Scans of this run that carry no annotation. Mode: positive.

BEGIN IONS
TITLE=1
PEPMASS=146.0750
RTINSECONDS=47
129.115 999
120.112 372
111.101 339
112.030 339
138.121 305
104.041 293
144.081 293
99.040 288
137.055 282
99.084 248
129.056 231
117.060 226
118.063 226
146.077 226
143.020 186
110.910 169
102.087 164
90.127 68
END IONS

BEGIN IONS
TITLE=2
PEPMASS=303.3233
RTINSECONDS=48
285.272 999
213.124 379
109.923 351
204.032 324
160.963 317
207.050 289
239.056 276
214.973 269
147.077 234
191.185 214
301.143 214
180.870 207
200.049 207
285.168 186
261.117 179
214.037 76
END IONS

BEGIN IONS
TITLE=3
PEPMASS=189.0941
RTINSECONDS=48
118.064 999
149.968 698
130.999 552
128.991 391
146.060 384
119.067 356
142.062 349
90.117 314
154.040 300
167.975 300
106.070 279
88.053 251
143.070 237
187.167 223
174.901 217
125.987 196
144.081 189
147.092 133
147.060 105
END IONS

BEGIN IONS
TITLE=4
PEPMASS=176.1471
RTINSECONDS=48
158.113 999
130.997 420
158.960 374
115.036 343
158.000 343
114.089 328
116.014 328
157.081 297
159.125 297
159.143 214
END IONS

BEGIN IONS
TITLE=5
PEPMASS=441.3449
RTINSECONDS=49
242.040 999
157.088 708
309.170 614
158.985 562
236.108 500
362.971 479
228.063 468
326.046 468
204.942 458
231.015 437
381.300 364
439.196 364
226.065 354
439.721 354
154.936 343
213.011 333
348.912 333
349.039 312
413.036 312
276.836 302
369.197 291
395.247 291
END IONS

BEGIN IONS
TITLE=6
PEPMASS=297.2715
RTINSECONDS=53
257.246 999
138.138 413
193.135 353
123.113 346
155.174 338
239.234 330
111.118 323
112.030 315
280.074 308
235.057 300
205.059 293
205.031 285
279.222 285
109.100 278
183.149 278
117.088 270
139.057 270
159.135 263
255.259 263
153.158 255
258.243 248
237.216 233
END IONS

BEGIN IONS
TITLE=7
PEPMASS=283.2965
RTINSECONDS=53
226.066 999
128.055 598
131.113 598
177.169 577
243.238 556
88.109 525
166.088 515
263.072 515
212.016 494
95.055 453
145.021 443
197.110 443
203.020 443
224.030 443
155.085 433
95.942 422
143.098 422
207.996 422
265.145 422
139.106 412
215.201 412
281.117 412
END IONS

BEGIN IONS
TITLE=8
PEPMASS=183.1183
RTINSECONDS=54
181.068 999
181.091 550
129.113 530
125.057 500
110.034 440
90.030 430
123.054 400
94.881 340
111.076 330
102.946 280
179.145 280
140.103 150
END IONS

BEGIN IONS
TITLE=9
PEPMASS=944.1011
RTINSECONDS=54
195.048 999
656.704 907
801.952 851
678.841 833
713.050 814
226.064 796
189.072 722
205.102 703
587.203 703
842.982 685
890.673 685
644.734 500
516.203 462
743.590 388
783.786 388
892.409 204
361.196 185
553.236 111
678.224 111
END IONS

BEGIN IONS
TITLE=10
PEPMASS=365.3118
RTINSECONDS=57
232.151 999
160.128 827
116.948 643
102.091 609
160.144 609
349.143 574
131.067 563
193.169 563
205.111 540
120.085 517
233.158 505
119.017 482
146.061 482
188.070 471
211.976 471
253.070 448
277.940 425
285.051 425
363.268 379
273.150 310
304.961 287
254.890 276
END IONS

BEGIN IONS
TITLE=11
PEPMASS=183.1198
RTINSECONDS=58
181.073 999
159.967 250
123.149 232
145.926 205
135.001 201
138.122 196
117.975 192
146.976 192
99.098 187
138.932 187
181.121 183
124.047 170
141.958 170
146.933 170
96.069 152
96.974 152
109.990 143
111.078 143
168.903 143
165.089 138
155.053 134
167.067 125
END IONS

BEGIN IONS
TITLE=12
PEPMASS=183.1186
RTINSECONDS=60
181.073 999
118.945 941
141.961 681
145.031 681
163.065 652
125.988 623
124.042 608
122.095 551
142.932 551
145.931 551
141.132 420
125.949 333
121.099 246
128.145 174
99.945 130
93.006 72
END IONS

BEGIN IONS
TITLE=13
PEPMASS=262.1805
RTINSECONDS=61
186.075 999
188.071 768
114.055 582
118.066 494
168.973 461
204.012 450
244.122 450
174.075 428
220.077 384
198.115 373
146.058 340
247.107 329
213.069 296
215.239 187
133.103 110
END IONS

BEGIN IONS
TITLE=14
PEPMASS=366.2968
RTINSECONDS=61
232.152 999
142.122 454
191.188 252
143.126 241
146.053 241
233.170 241
266.943 236
131.073 230
304.992 224
333.279 224
207.056 208
151.008 191
349.243 191
306.011 179
160.136 163
308.302 152
329.248 140
363.434 140
132.085 129
269.907 123
311.174 123
364.737 101
END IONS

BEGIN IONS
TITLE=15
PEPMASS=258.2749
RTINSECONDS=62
239.143 999
131.015 794
160.133 794
223.045 780
244.113 753
117.090 698
237.164 643
196.117 615
187.173 588
217.167 588
123.115 574
168.952 547
157.118 520
237.250 520
256.182 506
195.173 492
153.121 479
240.161 479
243.019 479
221.138 451
191.158 397
182.866 383
END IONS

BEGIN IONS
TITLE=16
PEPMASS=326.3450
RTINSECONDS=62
267.265 999
285.277 791
286.280 219
231.819 187
303.300 187
123.118 176
228.004 169
112.952 155
282.968 155
242.118 152
163.986 148
269.289 141
301.040 141
103.073 138
285.014 138
249.270 134
267.233 127
154.993 124
207.222 124
324.158 117
165.993 113
181.046 99
END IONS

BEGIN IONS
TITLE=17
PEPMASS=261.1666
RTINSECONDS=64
244.114 999
132.101 946
198.111 687
116.070 553
199.093 455
215.128 455
163.124 437
239.068 437
173.014 428
227.162 428
125.095 419
142.067 411
214.043 411
224.053 411
205.028 401
134.992 384
189.121 366
196.028 366
133.100 357
143.108 357
223.039 348
199.034 339
END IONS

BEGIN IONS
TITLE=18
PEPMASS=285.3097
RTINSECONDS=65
224.053 999
164.992 964
195.165 964
186.077 946
103.073 876
135.112 876
194.973 842
101.095 824
123.122 824
116.070 806
245.068 789
191.184 771
243.230 771
223.244 754
139.141 701
118.094 684
176.053 684
240.232 684
125.095 666
194.010 649
202.185 649
215.198 596
END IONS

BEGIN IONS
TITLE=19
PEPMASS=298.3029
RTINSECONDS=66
257.245 999
258.247 502
239.235 406
283.175 337
172.094 326
276.260 278
221.197 272
280.280 267
130.999 262
262.962 262
181.054 256
212.254 256
147.113 251
229.212 251
237.000 251
224.024 240
131.101 235
209.059 224
239.136 224
265.012 224
141.051 219
235.998 219
END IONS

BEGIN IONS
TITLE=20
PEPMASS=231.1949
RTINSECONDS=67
229.149 999
146.073 969
115.036 848
183.111 833
192.249 833
150.991 817
203.166 757
229.126 742
229.227 742
211.096 696
132.099 681
229.013 666
183.022 636
192.975 636
197.149 636
169.092 606
216.051 606
209.151 560
213.997 560
211.009 530
187.968 515
189.960 484
END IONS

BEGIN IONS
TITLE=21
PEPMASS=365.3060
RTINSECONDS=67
232.154 999
131.069 883
249.128 755
160.132 615
256.979 581
204.089 523
200.117 500
173.142 488
274.006 476
350.293 476
120.081 465
178.964 407
251.098 407
172.036 395
329.237 395
173.184 383
196.946 383
243.020 372
271.954 348
343.909 348
249.153 267
233.157 232
END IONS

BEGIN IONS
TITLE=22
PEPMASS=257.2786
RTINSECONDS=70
239.148 999
163.147 778
161.947 639
174.996 627
117.090 535
142.934 523
199.167 523
161.135 488
218.815 465
133.083 453
240.153 441
201.182 430
239.256 430
126.099 407
200.018 395
255.110 395
168.146 372
188.171 337
220.216 314
218.998 302
218.174 256
214.131 232
END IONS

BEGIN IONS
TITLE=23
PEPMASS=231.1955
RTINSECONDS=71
183.114 999
229.118 609
229.013 492
132.098 404
185.001 389
191.971 389
169.014 382
192.983 374
213.168 374
193.160 367
175.082 360
197.163 360
211.116 360
218.145 353
229.152 353
151.072 345
185.161 345
190.125 345
185.960 338
209.051 330
214.093 316
83.047 308
END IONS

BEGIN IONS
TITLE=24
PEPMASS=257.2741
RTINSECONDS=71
186.015 999
208.120 870
166.974 854
237.216 790
239.228 790
133.082 693
187.165 693
188.990 693
132.825 677
191.174 677
170.126 661
198.022 644
95.084 612
169.089 612
115.075 596
195.059 596
237.223 580
237.137 564
131.104 500
181.162 500
239.148 484
185.985 435
END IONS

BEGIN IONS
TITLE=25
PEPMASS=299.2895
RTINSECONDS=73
257.246 999
240.243 471
239.234 368
238.189 219
258.249 212
186.091 183
283.176 173
281.257 159
179.113 153
105.065 139
165.038 139
169.190 133
200.077 133
226.116 133
223.815 129
238.014 123
297.069 120
157.158 116
177.005 116
151.152 110
242.942 110
239.145 90
END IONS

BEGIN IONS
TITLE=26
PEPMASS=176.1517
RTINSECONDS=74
159.075 999
115.038 964
120.108 947
111.103 912
158.117 844
129.048 775
141.986 757
130.026 723
147.984 706
114.093 654
158.000 637
118.042 620
131.001 551
147.092 482
145.972 465
END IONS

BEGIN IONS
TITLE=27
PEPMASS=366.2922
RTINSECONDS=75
262.837 999
320.956 917
232.156 852
293.864 836
155.134 802
160.132 753
321.070 737
131.072 704
96.080 671
121.084 655
130.999 639
319.080 622
303.129 590
142.119 573
244.997 540
268.914 524
239.044 491
163.149 393
158.095 360
233.151 328
142.148 213
232.256 131
END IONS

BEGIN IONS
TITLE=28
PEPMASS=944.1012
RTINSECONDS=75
574.933 999
750.711 859
641.011 836
554.603 813
706.630 813
432.888 743
617.802 720
657.898 697
923.045 604
826.001 511
374.797 325
522.211 139
END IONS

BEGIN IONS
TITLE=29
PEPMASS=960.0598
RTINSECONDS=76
639.088 999
758.785 999
770.821 978
779.836 978
733.235 856
812.423 856
957.984 856
738.682 836
648.743 816
689.339 816
905.901 775
270.958 693
848.949 693
889.867 693
371.802 652
859.698 612
541.893 530
671.628 510
284.866 469
678.090 449
476.149 428
853.768 387
END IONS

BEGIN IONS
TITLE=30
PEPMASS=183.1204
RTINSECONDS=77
181.073 999
97.968 716
129.111 688
163.142 675
166.088 648
143.959 634
125.046 608
125.987 540
129.088 540
141.956 526
121.944 513
124.991 500
131.147 500
140.964 405
161.972 378
END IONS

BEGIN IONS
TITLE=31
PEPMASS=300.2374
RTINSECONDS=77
257.247 999
258.250 950
283.176 617
275.260 549
239.240 419
207.199 376
141.051 333
165.163 333
221.230 327
240.233 321
285.280 314
158.052 302
142.162 278
103.077 271
239.022 271
262.876 271
209.062 259
222.231 259
123.115 253
137.132 253
177.164 253
206.063 240
END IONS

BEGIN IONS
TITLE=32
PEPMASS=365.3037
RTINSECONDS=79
160.133 999
232.153 952
123.043 717
130.842 694
179.988 682
202.081 588
131.066 564
228.222 553
124.049 494
305.124 470
263.004 459
127.068 447
204.108 447
269.022 447
232.092 435
222.027 411
135.126 282
160.179 247
237.146 223
273.084 223
232.963 200
283.340 200
END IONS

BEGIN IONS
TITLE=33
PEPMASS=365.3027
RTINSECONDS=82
160.133 999
363.207 461
232.155 445
232.120 313
131.006 307
280.021 291
265.074 286
228.971 280
350.733 280
227.117 274
161.136 269
233.157 258
336.999 258
142.124 247
247.060 242
250.084 236
251.001 220
290.330 220
215.070 214
226.979 198
143.120 192
253.910 192
END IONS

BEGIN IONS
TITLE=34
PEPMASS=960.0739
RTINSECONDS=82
681.774 999
664.848 910
738.737 888
690.223 866
522.903 844
794.284 822
666.815 711
794.834 711
957.959 711
396.978 666
616.858 622
763.430 578
406.956 555
495.735 555
682.699 555
755.620 422
842.145 422
946.707 333
163.816 266
776.700 266
903.285 266
END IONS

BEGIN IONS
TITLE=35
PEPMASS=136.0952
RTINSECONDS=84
134.116 999
121.033 633
114.021 555
134.073 555
108.068 544
114.004 488
129.023 466
119.978 389
END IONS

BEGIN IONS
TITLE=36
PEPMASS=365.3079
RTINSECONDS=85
160.134 999
142.121 814
232.154 752
102.092 618
363.249 515
339.385 484
131.068 474
207.056 433
285.273 433
268.911 402
327.225 381
103.097 371
274.065 371
311.807 371
335.072 361
225.235 350
131.941 340
246.001 330
341.242 330
233.179 299
307.311 288
324.237 288
END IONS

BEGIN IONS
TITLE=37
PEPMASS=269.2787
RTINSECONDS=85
177.005 999
130.998 630
249.179 468
267.155 405
182.907 396
149.087 387
198.975 387
142.982 360
141.122 342
157.088 324
197.972 324
267.126 324
230.210 297
91.057 270
142.001 261
221.031 252
253.127 252
169.156 225
95.107 144
END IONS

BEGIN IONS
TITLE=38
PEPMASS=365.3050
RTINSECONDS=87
160.132 999
188.996 912
233.161 687
232.154 637
234.158 637
277.121 612
151.091 575
142.121 562
326.337 562
280.930 537
214.810 512
356.980 500
152.988 487
102.094 450
161.142 437
321.138 437
239.037 187
END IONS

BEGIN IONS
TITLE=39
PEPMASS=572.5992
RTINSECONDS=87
526.506 999
526.992 419
527.490 356
531.139 335
284.920 293
470.197 259
368.891 251
464.094 251
478.010 245
401.152 224
351.892 217
196.095 203
436.855 189
511.017 154
515.973 133
END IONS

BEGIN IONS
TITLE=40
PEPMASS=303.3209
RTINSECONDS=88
285.278 999
244.135 588
137.132 576
154.065 517
285.713 494
286.270 470
174.988 447
159.022 435
173.090 423
209.869 423
212.982 423
259.964 423
136.060 400
256.179 329
241.140 294
145.105 247
223.982 223
288.975 118
220.036 59
END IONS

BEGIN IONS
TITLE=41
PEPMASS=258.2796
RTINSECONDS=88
239.148 999
219.207 629
119.112 496
130.046 481
164.111 474
159.150 422
188.001 415
179.033 392
181.159 377
203.098 377
148.818 340
196.946 340
240.150 340
187.169 326
187.058 318
173.150 311
133.082 303
111.118 296
142.110 289
104.080 281
244.116 281
132.102 266
END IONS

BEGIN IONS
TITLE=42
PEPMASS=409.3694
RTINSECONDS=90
150.056 999
160.126 963
233.957 909
356.071 909
311.965 820
388.272 767
218.174 749
286.909 713
210.146 678
265.249 624
360.939 571
380.078 571
349.132 535
110.067 517
321.862 517
276.221 481
370.935 392
160.159 232
317.181 232
329.017 214
371.437 178
173.056 125
END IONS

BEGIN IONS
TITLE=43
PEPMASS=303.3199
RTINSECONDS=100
276.959 999
139.033 742
285.276 699
203.177 614
279.069 599
111.118 585
122.034 557
151.086 557
243.082 514
247.035 485
189.127 471
99.046 442
277.917 442
257.241 428
200.852 271
171.971 257
END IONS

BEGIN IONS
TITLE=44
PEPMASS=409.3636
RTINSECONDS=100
208.137 999
160.133 832
324.238 726
253.996 681
385.017 681
351.938 666
236.072 620
218.168 605
123.049 545
188.163 545
293.080 545
341.239 530
317.093 484
351.050 484
276.224 469
339.187 469
278.070 439
234.933 257
350.915 197
338.348 91
234.860 76
END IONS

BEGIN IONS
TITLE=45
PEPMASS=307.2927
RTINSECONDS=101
305.154 999
207.033 513
132.102 486
268.702 486
92.062 449
204.982 431
139.078 403
132.961 394
237.003 312
231.033 284
247.004 266
263.073 211
179.980 147
304.975 73
END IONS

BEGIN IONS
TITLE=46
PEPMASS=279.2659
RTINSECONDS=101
277.105 999
135.045 448
179.012 389
183.980 367
237.005 353
234.994 345
148.107 338
196.971 338
238.002 330
127.886 294
179.961 287
240.042 287
130.078 264
127.113 257
205.085 220
180.859 125
END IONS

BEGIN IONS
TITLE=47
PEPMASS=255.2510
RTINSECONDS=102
103.075 999
239.145 757
139.040 596
146.981 596
115.969 585
237.097 575
108.087 474
160.202 464
237.220 454
179.966 444
215.847 444
194.904 414
197.091 404
130.997 383
162.132 363
163.905 363
195.060 363
105.069 353
185.982 343
249.257 343
194.996 333
159.033 313
END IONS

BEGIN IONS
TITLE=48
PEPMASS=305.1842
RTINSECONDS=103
285.281 999
260.153 595
146.981 545
78.916 525
112.986 485
303.081 474
214.262 444
245.128 444
260.076 434
296.150 424
241.035 404
275.170 373
302.887 373
207.139 363
217.079 343
266.869 323
107.071 272
243.017 192
287.165 131
END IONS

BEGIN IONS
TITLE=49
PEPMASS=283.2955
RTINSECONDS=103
221.029 999
267.149 725
265.248 589
167.144 579
187.165 579
212.170 526
248.789 484
247.241 473
281.144 473
175.056 463
199.169 442
229.212 442
142.989 421
248.062 410
101.059 389
173.189 389
186.153 389
225.032 368
201.773 347
141.163 337
171.140 326
244.228 315
END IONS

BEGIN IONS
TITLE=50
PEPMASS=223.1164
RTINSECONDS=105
141.958 999
155.075 571
221.088 561
156.001 540
184.982 530
104.007 520
119.049 510
95.093 500
195.121 500
185.118 479
193.116 479
116.052 469
207.059 469
182.985 459
114.932 448
205.159 438
143.993 428
159.963 418
192.997 418
149.022 387
163.109 387
193.161 387
END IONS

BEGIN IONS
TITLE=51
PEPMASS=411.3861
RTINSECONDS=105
409.318 999
218.169 513
219.178 458
353.317 440
409.346 431
353.272 422
272.855 385
269.218 312
270.945 312
265.074 293
366.937 257
355.197 247
322.956 238
325.134 202
401.173 55
END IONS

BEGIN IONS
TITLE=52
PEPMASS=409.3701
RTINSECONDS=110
299.041 999
304.916 922
322.130 922
362.987 903
213.104 865
322.045 865
407.109 845
318.945 826
333.883 826
373.942 826
298.910 807
407.202 787
142.121 749
335.729 730
339.220 711
353.938 672
185.015 653
349.087 634
385.216 596
207.048 557
240.113 557
299.130 557
END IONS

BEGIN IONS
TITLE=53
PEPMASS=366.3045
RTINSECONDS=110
232.152 999
160.130 533
234.177 366
233.158 341
142.119 316
108.074 304
350.345 304
192.039 285
273.012 267
275.164 267
337.982 254
255.059 248
267.262 242
272.040 230
298.693 230
277.121 223
234.156 211
363.423 205
232.196 192
232.099 180
277.857 180
347.142 174
END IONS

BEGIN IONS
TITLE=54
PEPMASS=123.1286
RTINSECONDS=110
106.073 999
121.036 701
102.033 446
END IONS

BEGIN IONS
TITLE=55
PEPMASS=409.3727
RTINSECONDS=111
392.334 999
319.031 782
269.277 739
220.177 710
228.974 695
351.930 695
238.998 652
318.068 637
341.239 637
391.132 637
228.042 594
234.914 594
218.168 579
181.020 536
160.129 521
407.093 521
267.119 492
223.113 435
77.922 333
END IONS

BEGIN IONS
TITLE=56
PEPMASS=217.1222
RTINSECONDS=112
144.080 999
183.102 209
146.087 146
112.025 128
173.066 128
162.817 118
178.847 113
199.094 113
145.079 106
179.044 106
184.096 103
165.086 101
143.079 98
187.061 98
215.134 98
201.115 96
128.057 91
153.160 91
158.975 91
180.033 91
211.770 91
155.110 81
END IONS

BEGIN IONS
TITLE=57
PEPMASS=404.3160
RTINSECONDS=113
343.112 999
351.068 937
313.066 906
168.014 874
329.996 859
233.994 843
387.230 781
297.196 671
350.096 656
223.093 640
387.187 624
322.170 609
207.065 593
142.127 578
267.995 578
151.033 562
339.092 547
165.064 500
273.068 484
389.359 453
294.150 437
313.961 406
END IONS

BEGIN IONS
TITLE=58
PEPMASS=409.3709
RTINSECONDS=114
207.016 999
218.179 926
363.029 908
225.106 872
307.978 872
262.998 745
219.178 727
232.014 672
205.085 654
287.270 654
218.109 617
228.971 617
276.221 617
222.068 600
366.186 581
407.334 563
160.129 545
157.011 509
210.071 509
373.196 509
407.189 454
349.243 418
END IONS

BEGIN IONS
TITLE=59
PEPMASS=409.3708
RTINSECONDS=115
276.217 999
183.216 922
200.170 907
277.230 876
264.032 861
263.731 769
320.229 753
142.123 738
113.037 723
333.014 723
368.895 707
278.956 692
349.050 661
160.123 646
321.106 615
241.140 584
242.019 584
306.813 569
220.825 553
161.133 538
218.172 538
372.001 507
END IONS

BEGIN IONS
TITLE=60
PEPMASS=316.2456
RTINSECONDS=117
166.083 999
253.105 999
261.149 959
175.098 919
257.145 899
229.007 859
241.106 859
227.051 819
176.086 799
216.121 799
222.941 799
225.106 799
222.042 779
223.093 779
267.080 759
139.983 739
280.170 739
102.090 719
267.051 699
301.175 699
179.182 679
184.071 659
END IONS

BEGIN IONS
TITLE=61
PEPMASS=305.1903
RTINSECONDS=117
137.057 999
95.084 613
153.072 544
165.051 524
233.082 504
241.082 504
147.046 495
122.034 485
219.048 485
185.164 475
183.079 465
258.093 435
136.076 415
239.068 415
120.081 396
259.175 396
215.096 386
138.061 346
269.133 317
270.162 317
260.205 267
285.273 267
END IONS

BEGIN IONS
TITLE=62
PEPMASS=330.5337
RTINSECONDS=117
137.055 999
215.113 649
242.112 577
223.000 566
206.032 536
219.004 525
293.161 525
120.072 505
120.092 505
149.056 505
165.051 484
121.101 474
287.081 474
242.979 453
103.057 443
197.222 443
251.058 443
287.286 443
167.038 433
167.121 433
283.159 433
212.100 412
END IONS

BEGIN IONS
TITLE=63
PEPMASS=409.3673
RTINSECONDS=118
151.079 999
404.844 881
323.235 864
215.887 847
160.128 830
320.023 813
145.064 796
115.098 745
218.176 728
349.061 728
206.101 711
142.126 677
145.014 677
315.129 661
119.084 643
229.125 643
259.214 643
209.091 627
231.072 610
332.092 610
356.266 593
373.088 542
END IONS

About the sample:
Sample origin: Homo sapiens
Acquired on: maXis
Material: skin swab
Clinical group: healthy
Method: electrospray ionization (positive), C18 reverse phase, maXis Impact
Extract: ethanol-water (1:1)
Dataset: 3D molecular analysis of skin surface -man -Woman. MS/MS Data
